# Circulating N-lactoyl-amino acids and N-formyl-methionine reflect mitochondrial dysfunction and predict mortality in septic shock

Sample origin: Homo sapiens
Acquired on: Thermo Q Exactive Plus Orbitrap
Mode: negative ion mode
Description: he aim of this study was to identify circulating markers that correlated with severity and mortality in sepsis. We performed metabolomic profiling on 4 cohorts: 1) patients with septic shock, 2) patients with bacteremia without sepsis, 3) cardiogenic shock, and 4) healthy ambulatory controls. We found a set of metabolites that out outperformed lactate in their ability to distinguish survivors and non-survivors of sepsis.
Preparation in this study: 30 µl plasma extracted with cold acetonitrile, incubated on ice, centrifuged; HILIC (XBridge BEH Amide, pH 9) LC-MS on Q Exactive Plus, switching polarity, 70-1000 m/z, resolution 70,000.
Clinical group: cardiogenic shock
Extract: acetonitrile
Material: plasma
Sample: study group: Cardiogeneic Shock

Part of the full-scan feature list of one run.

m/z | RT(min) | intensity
389.084 | 4.86 | 3.5e5
130.051 | 4.86 | 3.3e5
513.141 | 4.86 | 3.3e5
134.028 | 4.86 | 3.2e5
483.148 | 4.86 | 2.5e5
362.065 | 4.86 | 2.4e5
426.014 | 4.86 | 2.1e5
175.025 | 4.86 | 2.0e5
296.135 | 4.86 | 1.9e5
204.088 | 4.86 | 1.3e5
135.045 | 4.86 | 1.0e5
678.105 | 4.86 | 9.3e4
200.986 | 4.86 | 7.9e4
200.969 | 4.86 | 7.5e4
194.906 | 4.86 | 7.1e4
100.946 | 4.86 | 6.6e4
534.050 | 4.86 | 5.0e4
329.029 | 4.88 | 5.7e5
218.103 | 4.88 | 4.8e5
198.075 | 4.88 | 3.7e5
197.082 | 4.88 | 1.3e5
620.082 | 4.88 | 9.8e4
723.115 | 4.88 | 8.3e4
364.062 | 4.88 | 7.8e4
156.065 | 4.88 | 6.8e4
115.004 | 4.88 | 5.5e4
80.965 | 4.88 | 5.4e4
110.036 | 4.88 | 4.8e4
333.057 | 4.88 | 4.2e4
153.031 | 4.88 | 4.2e4
85.005 | 4.90 | 5.4e5
307.047 | 4.90 | 3.3e5
74.025 | 4.90 | 2.7e5
227.961 | 4.90 | 2.0e5
189.040 | 4.90 | 1.8e5
286.978 | 4.90 | 1.7e5
135.895 | 4.90 | 1.3e5
119.976 | 4.90 | 1.3e5
104.036 | 4.90 | 9.7e4
84.046 | 4.90 | 8.9e4
334.095 | 4.90 | 8.4e4
132.900 | 4.90 | 7.2e4
343.995 | 4.90 | 5.9e4
316.045 | 4.90 | 4.9e4
132.868 | 4.90 | 4.7e4
141.092 | 4.90 | 3.1e4
79.957 | 4.92 | 7.6e5
281.068 | 4.92 | 5.0e5
136.892 | 4.92 | 3.9e5
418.001 | 4.92 | 2.7e5
521.033 | 4.92 | 2.6e5
543.015 | 4.92 | 1.7e5
499.051 | 4.92 | 1.7e5
125.004 | 4.92 | 1.3e5
336.658 | 4.92 | 1.1e5
174.077 | 4.92 | 1.1e5
275.032 | 4.92 | 1.0e5
175.018 | 4.92 | 9.5e4
337.095 | 4.92 | 8.5e4
81.953 | 4.92 | 4.6e4
106.981 | 4.92 | 4.4e4
137.892 | 4.92 | 4.0e4
171.020 | 4.92 | 3.5e4
356.115 | 4.94 | 3.8e5
292.140 | 4.94 | 3.2e5
158.046 | 4.94 | 1.8e5
476.025 | 4.94 | 1.8e5
164.000 | 4.94 | 1.5e5
369.121 | 4.94 | 1.4e5
564.997 | 4.94 | 1.3e5
417.155 | 4.94 | 1.1e5
338.110 | 4.94 | 6.2e4
306.087 | 4.94 | 5.5e4
345.003 | 4.94 | 4.5e4
353.007 | 4.94 | 3.4e4
103.040 | 4.96 | 6.9e5
102.056 | 4.96 | 5.3e5
181.966 | 4.96 | 2.9e5
112.040 | 4.96 | 1.5e5
208.985 | 4.96 | 1.1e5
183.963 | 4.96 | 9.0e4
255.088 | 4.96 | 7.7e4
386.988 | 4.96 | 3.9e4
292.072 | 4.98 | 3.3e5
363.132 | 4.98 | 1.5e5
334.082 | 4.98 | 1.2e5
230.115 | 4.98 | 7.9e4
170.059 | 4.98 | 7.6e4
247.094 | 4.98 | 6.9e4
206.010 | 5.00 | 3.7e5
158.119 | 5.00 | 1.1e5
213.113 | 5.00 | 7.6e4
355.146 | 5.02 | 7.5e5
245.043 | 5.02 | 5.5e5
116.972 | 5.02 | 4.4e5
193.018 | 5.02 | 3.0e5
261.029 | 5.02 | 2.3e5
247.041 | 5.02 | 2.2e5
151.051 | 5.02 | 1.9e5
124.003 | 5.02 | 1.8e5
122.025 | 5.02 | 1.0e5
288.014 | 5.02 | 8.7e4
310.091 | 5.04 | 6.0e5
375.095 | 5.04 | 5.0e5
111.020 | 5.04 | 4.9e5
314.119 | 5.04 | 4.7e5
366.118 | 5.04 | 4.4e5
123.056 | 5.04 | 3.3e5
202.072 | 5.04 | 2.8e5
326.146 | 5.04 | 2.7e5
264.035 | 5.04 | 2.4e5
330.150 | 5.04 | 2.3e5
124.002 | 5.04 | 2.0e5
115.053 | 5.04 | 1.8e5
278.062 | 5.04 | 1.8e5
222.098 | 5.04 | 1.8e5
160.061 | 5.04 | 1.2e5
172.098 | 5.04 | 1.1e5
390.152 | 5.05 | 8.0e5
287.052 | 5.05 | 7.6e5
122.028 | 5.05 | 7.1e5
248.072 | 5.05 | 7.0e5
370.181 | 5.05 | 5.5e5
291.103 | 5.05 | 5.3e5
132.067 | 5.05 | 5.2e5
223.020 | 5.05 | 5.1e5
302.092 | 5.05 | 4.8e5
176.039 | 5.05 | 4.3e5
299.136 | 5.05 | 4.1e5
396.172 | 5.05 | 3.9e5
125.007 | 5.05 | 3.6e5
334.126 | 5.05 | 3.2e5
133.014 | 5.05 | 2.5e5
142.051 | 5.05 | 2.4e5
185.066 | 5.05 | 2.3e5
308.135 | 5.05 | 2.2e5
335.650 | 5.05 | 1.9e5
296.135 | 5.05 | 1.6e5
160.025 | 5.05 | 1.6e5
340.145 | 5.05 | 1.4e5
243.062 | 5.05 | 1.1e5
183.041 | 5.05 | 1.0e5
555.158 | 5.05 | 1.0e5
286.017 | 5.05 | 6.7e4
624.339 | 5.07 | 8.1e5
275.108 | 5.07 | 3.6e5
356.102 | 5.07 | 3.4e5
305.023 | 5.07 | 3.1e5
145.062 | 5.07 | 2.7e5
497.749 | 5.07 | 2.5e5
259.013 | 5.07 | 2.1e5
332.166 | 5.07 | 1.8e5
185.057 | 5.07 | 1.6e5
264.073 | 5.07 | 1.5e5
506.151 | 5.07 | 1.4e5
162.077 | 5.07 | 1.1e5
262.070 | 5.07 | 1.0e5
225.055 | 5.09 | 7.1e5
219.046 | 5.09 | 6.5e5
156.053 | 5.09 | 4.4e5
89.022 | 5.09 | 4.2e5
272.098 | 5.09 | 4.0e5
216.924 | 5.09 | 3.5e5
217.137 | 5.09 | 2.7e5
203.083 | 5.09 | 1.4e5
224.066 | 5.09 | 1.2e5
299.098 | 5.11 | 6.8e5
148.052 | 5.11 | 5.7e5
305.119 | 5.11 | 3.7e5
113.020 | 5.11 | 3.4e5
318.114 | 5.11 | 2.4e5
133.051 | 5.11 | 2.4e5
86.025 | 5.11 | 2.3e5
404.206 | 5.11 | 1.6e5
92.064 | 5.11 | 1.2e5
311.110 | 5.13 | 8.3e5
196.073 | 5.13 | 8.2e5
324.132 | 5.13 | 7.3e5
117.019 | 5.13 | 6.9e5
131.047 | 5.13 | 6.8e5
88.041 | 5.13 | 6.2e5
215.042 | 5.13 | 6.1e5
179.063 | 5.13 | 6.1e5
375.130 | 5.13 | 4.7e5
485.167 | 5.13 | 3.5e5
217.019 | 5.13 | 3.3e5
179.137 | 5.13 | 2.8e5
307.084 | 5.13 | 1.9e5
161.009 | 5.13 | 1.6e5
293.176 | 5.13 | 1.6e5
321.080 | 5.13 | 1.6e5
185.159 | 5.13 | 1.5e5
84.009 | 5.13 | 1.5e5
552.192 | 5.13 | 1.5e5
199.007 | 5.13 | 1.2e5
225.062 | 5.15 | 7.2e5
159.077 | 5.15 | 6.1e5
107.035 | 5.15 | 5.7e5
112.017 | 5.15 | 4.8e5
317.130 | 5.15 | 4.2e5
265.093 | 5.15 | 4.1e5
171.066 | 5.15 | 3.5e5
261.059 | 5.15 | 3.2e5
104.062 | 5.15 | 3.0e5
237.092 | 5.15 | 2.6e5
567.318 | 5.15 | 2.6e5
259.077 | 5.15 | 2.0e5
109.041 | 5.15 | 2.0e5
329.109 | 5.15 | 1.8e5
394.135 | 5.15 | 1.7e5
335.129 | 5.15 | 1.7e5
91.004 | 5.15 | 1.6e5
267.079 | 5.15 | 1.5e5
205.052 | 5.15 | 1.4e5
182.057 | 5.15 | 1.1e5
76.028 | 5.15 | 1.1e5
316.117 | 5.17 | 8.3e5
97.030 | 5.17 | 8.1e5
115.040 | 5.17 | 8.1e5
269.088 | 5.17 | 7.2e5
183.070 | 5.17 | 6.9e5
153.017 | 5.17 | 6.7e5
244.094 | 5.17 | 6.1e5
99.045 | 5.17 | 5.0e5
81.035 | 5.17 | 4.3e5
231.082 | 5.17 | 4.0e5
127.001 | 5.17 | 3.9e5
77.016 | 5.17 | 3.7e5
425.142 | 5.17 | 3.4e5
94.039 | 5.17 | 3.2e5
364.137 | 5.17 | 3.0e5
120.057 | 5.17 | 2.9e5
190.054 | 5.17 | 2.5e5
86.052 | 5.17 | 2.4e5
227.079 | 5.17 | 2.3e5
120.045 | 5.17 | 2.3e5
110.045 | 5.17 | 2.3e5
173.987 | 5.17 | 2.2e5
370.156 | 5.17 | 2.2e5
344.655 | 5.17 | 2.1e5
175.025 | 5.17 | 2.1e5
278.118 | 5.17 | 2.0e5
202.120 | 5.17 | 2.0e5
193.035 | 5.17 | 1.9e5
371.126 | 5.17 | 1.9e5
169.070 | 5.17 | 1.9e5
407.096 | 5.17 | 1.7e5
186.077 | 5.17 | 1.5e5
153.059 | 5.17 | 1.5e5
226.057 | 5.17 | 1.2e5
190.072 | 5.17 | 1.2e5
367.144 | 5.17 | 1.2e5
373.113 | 5.17 | 1.1e5
243.055 | 5.17 | 1.1e5
235.020 | 5.17 | 1.0e5
108.030 | 5.17 | 1.0e5
159.030 | 5.17 | 1.0e5
104.035 | 5.19 | 7.1e5
117.019 | 5.19 | 6.9e5
122.045 | 5.19 | 6.6e5
76.040 | 5.19 | 6.4e5
102.046 | 5.19 | 5.4e5
195.051 | 5.19 | 3.6e5
156.027 | 5.19 | 3.0e5
201.038 | 5.19 | 2.3e5
128.005 | 5.19 | 2.1e5
111.009 | 5.19 | 1.9e5
207.051 | 5.19 | 1.9e5
152.056 | 5.19 | 1.9e5
310.658 | 5.19 | 1.8e5
400.690 | 5.19 | 1.7e5
91.059 | 5.19 | 1.5e5
110.025 | 5.19 | 1.3e5
327.101 | 5.19 | 1.2e5
243.135 | 5.19 | 1.2e5
377.146 | 5.19 | 9.6e4
155.050 | 5.19 | 9.1e4
324.072 | 5.21 | 5.4e5
378.150 | 5.21 | 4.4e5
553.189 | 5.21 | 4.3e5
193.072 | 5.21 | 4.2e5
282.119 | 5.21 | 4.0e5
179.135 | 5.21 | 3.0e5
547.169 | 5.21 | 2.9e5
135.082 | 5.21 | 2.9e5
112.986 | 5.21 | 2.8e5
215.068 | 5.21 | 2.5e5
559.209 | 5.21 | 2.5e5
89.052 | 5.21 | 2.1e5
183.061 | 5.21 | 2.0e5
204.052 | 5.21 | 1.8e5
401.076 | 5.21 | 1.8e5
243.124 | 5.21 | 1.6e5
181.029 | 5.21 | 1.4e5
71.034 | 5.21 | 1.2e5
159.066 | 5.21 | 1.0e5
157.051 | 5.21 | 8.4e4
227.087 | 5.23 | 7.5e5
117.031 | 5.23 | 6.1e5
303.114 | 5.23 | 3.5e5
215.136 | 5.23 | 3.2e5
162.041 | 5.23 | 2.6e5
126.020 | 5.23 | 1.7e5
221.160 | 5.23 | 1.7e5
118.051 | 5.23 | 1.3e5
92.026 | 5.23 | 8.1e4
348.140 | 5.25 | 7.8e5
267.110 | 5.25 | 5.0e5
158.082 | 5.25 | 3.7e5
353.105 | 5.25 | 3.6e5
195.089 | 5.25 | 3.5e5
87.020 | 5.25 | 3.0e5
117.929 | 5.25 | 2.1e5
230.013 | 5.25 | 1.6e5
123.008 | 5.25 | 1.3e5
127.040 | 5.25 | 6.3e4
284.145 | 5.27 | 8.2e5
266.946 | 5.27 | 6.7e5
245.043 | 5.27 | 3.8e5
122.000 | 5.27 | 3.8e5
172.025 | 5.27 | 3.1e5
624.339 | 5.27 | 2.9e5
96.960 | 5.27 | 2.7e5
83.764 | 5.27 | 1.9e5
331.054 | 5.27 | 1.7e5
343.995 | 5.27 | 1.7e5
446.153 | 5.27 | 1.7e5
160.089 | 5.27 | 1.4e5
81.009 | 5.27 | 1.2e5
152.010 | 5.27 | 1.1e5
135.045 | 5.27 | 1.0e5
152.047 | 5.27 | 6.8e4
189.041 | 5.27 | 5.6e4
187.098 | 5.29 | 2.9e5
525.060 | 5.29 | 2.3e5
335.253 | 5.29 | 1.6e5
137.024 | 5.29 | 7.7e4
129.092 | 5.29 | 6.5e4
166.948 | 5.31 | 7.7e5
209.067 | 5.31 | 4.7e5
503.078 | 5.31 | 1.9e5
334.843 | 5.31 | 1.9e5
693.088 | 5.31 | 1.3e5
671.106 | 5.31 | 1.0e5
102.038 | 5.31 | 5.4e4
136.040 | 5.31 | 3.8e4
131.071 | 5.31 | 3.2e4
333.069 | 5.33 | 3.3e5
211.028 | 5.33 | 1.3e5
156.012 | 5.33 | 1.2e5
293.114 | 5.33 | 7.1e4
100.041 | 5.33 | 5.2e4
101.061 | 5.35 | 8.0e5
189.003 | 5.35 | 5.8e5
322.083 | 5.35 | 3.9e5
134.895 | 5.35 | 3.4e5
359.048 | 5.35 | 1.9e5
239.004 | 5.35 | 1.7e5
194.906 | 5.35 | 1.5e5
136.892 | 5.35 | 8.2e4
96.970 | 5.35 | 7.7e4
356.024 | 5.35 | 7.5e4
250.982 | 5.35 | 5.4e4
199.171 | 5.35 | 4.7e4
94.005 | 5.35 | 4.4e4
173.082 | 5.35 | 3.9e4
128.045 | 5.35 | 3.9e4
373.006 | 5.37 | 7.6e5
329.099 | 5.37 | 6.6e5
160.062 | 5.37 | 6.1e5
157.062 | 5.37 | 2.2e5
135.025 | 5.37 | 2.0e5
248.072 | 5.37 | 2.0e5
293.069 | 5.37 | 1.3e5
359.099 | 5.37 | 1.0e5
253.093 | 5.37 | 7.4e4
126.905 | 5.37 | 5.9e4
281.249 | 5.37 | 3.6e4
141.011 | 5.37 | 3.4e4
366.109 | 5.39 | 3.2e5
315.094 | 5.39 | 3.2e5
372.130 | 5.39 | 2.7e5
379.146 | 5.39 | 2.6e5
204.977 | 5.39 | 1.4e5
302.954 | 5.39 | 1.2e5
172.958 | 5.39 | 5.4e4
141.067 | 5.41 | 4.4e5
236.861 | 5.41 | 3.5e5
94.981 | 5.41 | 1.6e5
115.051 | 5.41 | 3.3e4
448.847 | 5.43 | 1.2e5
254.891 | 5.43 | 8.8e4
296.883 | 5.43 | 7.7e4
134.047 | 5.43 | 7.3e4
183.060 | 5.43 | 7.3e4
352.868 | 5.43 | 6.7e4
72.970 | 5.43 | 4.0e4
127.051 | 5.43 | 3.7e4
119.017 | 5.45 | 5.5e5
181.072 | 5.45 | 1.8e5
